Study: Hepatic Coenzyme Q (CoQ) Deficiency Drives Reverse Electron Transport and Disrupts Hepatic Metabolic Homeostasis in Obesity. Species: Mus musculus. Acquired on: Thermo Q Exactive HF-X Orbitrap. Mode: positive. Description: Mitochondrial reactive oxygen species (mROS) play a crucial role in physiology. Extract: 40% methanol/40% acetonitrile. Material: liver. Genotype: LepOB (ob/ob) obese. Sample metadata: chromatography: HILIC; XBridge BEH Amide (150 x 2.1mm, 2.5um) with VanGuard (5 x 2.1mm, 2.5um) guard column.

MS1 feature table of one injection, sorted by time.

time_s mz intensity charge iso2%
466 231.066 1.4e4 - -
466 206.067 1.3e4 - -
468 360.150 6.1e4 - -
468 302.160 4.9e4 - -
468 281.048 4.8e4 - -
468 314.031 3.3e4 - -
468 315.985 2.6e4 - -
468 378.151 2.1e4 - -
468 476.052 1.9e4 - -
468 330.098 1.6e4 - -
468 321.017 1.6e4 - -
468 287.092 1.5e4 - -
468 263.038 1.5e4 - -
468 210.074 1.5e4 - -
469 190.071 1.2e5 - -
469 239.014 1.1e5 - -
469 172.061 5.0e4 - -
469 325.113 2.6e4 - -
469 274.023 1.4e4 - -
470 293.084 3.4e4 - -
470 248.095 2.6e4 - -
473 290.944 3.3e4 - -
474 184.980 1.3e5 - -
474 162.998 6.1e4 - -
474 224.972 6.0e4 - -
474 194.079 3.2e4 - -
474 334.186 3.1e4 - -
474 217.155 2.0e4 - -
474 284.927 1.8e4 - -
474 218.955 1.7e4 - -
474 324.920 1.6e4 - -
474 238.984 1.6e4 - -
475 155.043 1.2e5 - -
475 322.107 9.8e4 - -
475 335.125 5.4e4 - -
475 214.059 5.3e4 - -
475 177.025 4.8e4 - -
475 279.039 4.7e4 - -
475 152.949 2.7e4 - -
475 259.010 2.6e4 - -
475 113.071 2.4e4 - -
475 301.021 2.3e4 - -
475 219.027 2.1e4 - -
475 344.089 2.0e4 - -
475 176.092 1.8e4 - -
475 199.007 1.5e4 - -
475 330.936 1.4e4 - -
477 88.040 5.5e4 - -
477 220.067 4.0e4 - -
477 87.056 2.8e4 - -
477 214.006 2.4e4 - -
478 192.025 2.5e4 - -
478 250.941 2.3e4 - -
480 520.333 1.4e4 - -
481 332.170 7.7e4 1 -
481 164.007 3.3e4 - -
481 374.858 2.3e4 - -
481 316.921 1.4e4 - -
482 162.009 7.5e4 - -
482 160.061 4.2e4 - -
482 252.940 2.0e4 - -
482 392.907 1.6e4 - -
484 168.946 1.1e5 - -
484 351.099 1.7e4 - -
485 340.882 2.9e4 - -
485 308.886 2.6e4 - -
485 276.192 2.5e4 - -
487 288.144 1.6e5 1 -
487 268.893 7.3e4 - -
487 371.113 1.8e4 - -
487 296.918 1.8e4 - -
487 402.882 1.7e4 - -
487 227.176 1.4e4 - -
488 786.165 1.6e5 1 -
488 144.928 6.8e4 - -
488 134.081 4.3e4 - -
488 116.071 3.4e4 - -
488 808.147 3.1e4 - -
488 98.061 2.1e4 - -
488 255.157 1.5e4 - -
488 178.960 1.4e4 - -
489 202.922 1.4e5 - -
489 162.929 7.8e4 - -
489 326.108 5.1e4 - -
489 286.943 4.5e4 - -
489 278.908 2.0e4 - -
489 263.135 1.5e4 - -
489 316.188 1.5e4 - -
491 244.932 9.1e4 - -
491 274.910 6.7e4 - -
491 310.904 5.8e4 - -
491 350.896 3.3e4 - -
491 308.097 3.3e4 - -
491 318.900 3.2e4 - -
491 137.984 2.5e4 - -
491 348.090 2.3e4 - -
491 334.865 2.3e4 - -
491 357.213 2.1e4 - -
491 440.829 2.1e4 - -
491 250.949 2.0e4 - -
